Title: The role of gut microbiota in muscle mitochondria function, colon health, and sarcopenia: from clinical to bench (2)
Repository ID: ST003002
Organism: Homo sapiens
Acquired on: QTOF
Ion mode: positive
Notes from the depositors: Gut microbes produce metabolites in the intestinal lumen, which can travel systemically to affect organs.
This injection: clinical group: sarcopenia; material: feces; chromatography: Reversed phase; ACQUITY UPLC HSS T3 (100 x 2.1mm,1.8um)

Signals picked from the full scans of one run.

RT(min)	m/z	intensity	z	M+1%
2.67	99.0	4.3e4	-	-
2.67	157.0	3.0e3	-	-
2.67	319.2	2.0e3	1	20
2.67	181.0	1.8e3	-	-
2.68	248.1	2.5e4	1	9
2.69	295.2	1.4e3	1	19
2.70	460.3	2.3e3	-	-
2.72	318.2	2.1e3	1	20
2.76	114.1	5.9e3	1	8
2.76	286.2	1.6e3	-	-
2.77	245.2	5.4e3	1	13
2.78	159.0	2.8e3	-	-
2.81	144.1	2.6e3	1	14
2.82	298.1	1.2e4	1	11
2.82	136.1	2.5e3	-	-
2.82	99.0	4.2e4	-	-
2.83	196.1	3.1e3	-	-
2.84	256.2	5.6e3	1	14
2.85	245.2	5.2e3	-	-
2.85	157.0	2.7e3	-	-
2.85	130.2	1.5e3	-	-
2.87	922.0	1.6e5	-	-
2.87	99.0	4.1e4	-	-
2.87	159.0	2.4e3	-	-
2.88	121.1	1.2e4	-	-
2.89	344.2	1.2e4	1	13
2.89	349.2	8.7e3	1	13
2.89	327.2	2.6e3	-	-
2.92	234.1	2.5e3	-	-
2.93	99.0	3.9e4	-	-
2.93	165.1	4.6e3	1	10
2.93	229.1	3.4e3	-	-
2.93	251.1	2.0e3	-	-
2.93	171.1	2.0e3	-	-
2.93	193.1	1.9e3	-	-
2.94	224.1	2.4e3	-	-
2.94	211.1	1.6e3	-	-
2.95	263.1	2.0e3	-	-
2.96	165.1	2.4e3	1	20
2.97	266.2	3.5e3	-	-
2.99	159.0	2.2e3	-	-
2.99	359.2	1.8e3	-	-
2.99	174.1	1.4e3	-	-
3.00	273.2	1.4e3	-	-
3.01	99.0	3.6e4	-	-
3.03	82.1	3.2e3	-	-
3.03	223.0	1.9e3	-	-
3.04	110.1	1.6e4	1	3
3.06	185.1	7.7e3	1	11
3.06	229.1	3.5e3	1	16
3.07	214.1	1.5e3	-	-
3.08	231.1	1.6e4	1	13
3.08	185.1	1.5e4	1	10
3.08	388.3	1.1e4	1	15
3.08	158.1	7.6e3	1	10
3.08	393.2	6.0e3	1	13
3.09	183.1	5.2e3	-	-
3.10	279.2	1.7e3	-	-
3.14	167.1	1.4e3	-	-
3.17	99.0	3.4e4	-	-
3.17	231.1	3.5e3	-	-
3.17	158.1	3.0e3	-	-
3.21	225.1	2.2e3	1	16
3.21	167.1	1.6e3	-	-
3.21	922.0	1.4e5	-	-
3.22	158.1	4.3e3	1	13
3.22	340.3	1.9e3	1	22
3.22	241.1	1.6e3	1	22
3.22	207.1	1.6e3	-	-
3.24	432.3	9.6e3	1	15
3.24	437.2	4.4e3	1	16
3.26	167.1	1.6e3	-	-
3.27	99.0	3.2e4	-	-
3.32	235.2	1.0e6	1	13
3.32	86.1	4.8e4	1	4
3.32	257.2	5.9e3	1	12
3.33	99.0	3.2e4	-	-
3.36	99.0	2.8e4	-	-
3.36	170.1	2.4e3	-	-
3.36	188.1	2.4e3	-	-
3.39	476.3	7.8e3	1	16
3.39	481.3	3.2e3	1	19
3.40	99.0	2.9e4	-	-
3.43	183.1	5.8e3	1	15
3.47	99.0	3.0e4	-	-
3.51	520.3	5.2e3	1	20
3.51	525.3	1.7e3	-	-
3.55	167.1	1.4e3	-	-
3.56	249.1	4.9e3	1	11
3.56	227.1	4.7e3	1	12
3.56	209.1	2.6e3	-	-
3.59	922.0	1.4e5	-	-
3.61	284.1	4.0e3	1	23
3.63	564.4	3.0e3	1	21
3.63	569.3	1.4e3	-	-
3.67	170.1	8.4e3	1	8
3.67	188.1	5.2e3	1	10
3.67	156.1	4.0e3	-	-
3.67	138.1	2.4e3	-	-
3.70	211.1	2.3e3	1	12
3.71	186.1	5.4e3	1	8
3.73	174.1	2.3e3	-	-
3.73	608.4	2.3e3	-	-
3.75	257.0	1.8e3	-	-
3.75	99.0	2.6e4	-	-
3.75	240.2	1.5e3	-	-
3.79	194.1	1.7e3	1	15
3.80	284.1	4.2e3	1	20
3.80	226.1	3.2e3	1	13
3.80	167.1	1.7e3	-	-
3.80	227.1	2.1e3	1	13
3.80	249.1	1.5e3	-	-
3.82	208.1	1.4e3	-	-
3.83	148.1	2.0e3	1	18
3.88	269.1	1.4e3	-	-
3.90	235.1	3.7e3	1	11
3.90	257.1	2.6e3	-	-
3.93	325.2	2.3e3	-	-
3.93	235.2	1.6e3	-	-
3.94	205.0	2.6e3	-	-
3.94	198.1	1.6e3	-	-
3.94	361.2	1.6e3	-	-
3.94	196.1	1.4e3	-	-
3.95	339.2	1.2e4	1	11
3.95	347.2	6.1e3	1	21
3.95	258.2	4.3e3	-	-
3.95	280.2	1.8e3	-	-
3.95	239.1	1.7e3	1	19
3.95	237.1	1.4e3	-	-
3.95	325.2	9.4e3	1	15
3.95	181.1	1.4e3	-	-
4.08	146.1	4.2e4	1	8
4.08	130.1	4.3e3	1	10
4.08	222.1	1.8e3	-	-
4.08	349.1	1.4e3	1	32
4.09	392.2	2.3e3	1	26
4.12	243.1	3.7e3	1	13
4.18	611.3	2.3e3	1	38
4.18	181.0	1.6e3	-	-
4.20	394.2	2.9e3	1	20
4.21	257.0	1.7e3	-	-
4.24	194.1	1.5e3	-	-
4.24	238.2	1.4e3	-	-
4.26	163.1	1.5e3	-	-
4.28	334.2	2.3e3	1	22
4.29	218.2	3.0e4	1	9
4.30	637.3	1.8e3	1	32
4.30	468.2	1.4e3	1	27
4.32	163.1	1.4e4	1	10
4.34	89.1	4.4e3	-	-
4.35	185.1	8.9e4	1	5
4.35	163.1	1.6e4	1	8
4.35	261.1	4.2e3	-	-
4.36	107.1	5.4e3	-	-
4.37	194.1	1.6e3	-	-
4.38	339.2	2.9e3	-	-
4.38	361.2	2.5e3	-	-
4.41	262.2	5.5e3	1	14
4.42	281.0	7.3e3	-	-
4.42	470.3	4.0e3	1	23
4.44	361.2	5.9e3	1	17
4.44	182.1	4.8e3	-	-
4.44	339.2	3.3e3	1	16
4.44	164.1	2.8e3	-	-
4.44	699.4	2.0e3	-	-
4.46	355.2	1.7e3	-	-
4.49	237.2	1.2e5	1	8
4.49	178.1	2.9e4	1	8
4.49	259.1	1.6e4	1	9
4.49	473.3	1.5e4	1	20
4.49	177.1	1.3e4	-	-
4.49	220.1	1.7e3	-	-
4.49	448.3	8.3e4	1	18
4.49	236.1	4.2e3	-	-
4.49	176.1	3.0e3	-	-
4.52	611.3	6.6e3	1	27
4.53	361.2	2.7e3	1	16
4.53	164.1	1.4e3	-	-
4.54	99.0	1.6e4	-	-
4.54	182.1	2.8e3	-	-
4.55	492.4	2.6e3	1	28
4.60	305.2	6.2e3	1	15
4.60	333.0	2.0e3	-	-
4.61	430.3	1.6e4	1	21
4.61	181.0	4.6e3	-	-
4.61	319.2	3.5e3	1	20
4.61	288.1	3.0e3	1	18
4.61	216.0	2.4e3	-	-
4.61	341.1	2.1e3	-	-
4.61	323.2	1.9e3	1	22
4.61	175.0	1.7e3	-	-
4.61	235.0	1.5e3	-	-
4.61	270.1	1.5e3	-	-
4.61	345.2	1.4e3	-	-
4.62	229.1	1.0e4	1	10
4.62	207.2	7.7e3	1	8
4.64	420.2	3.2e3	1	24
4.66	200.1	4.2e3	-	-
4.66	163.1	2.5e3	-	-
4.68	183.1	1.5e3	-	-
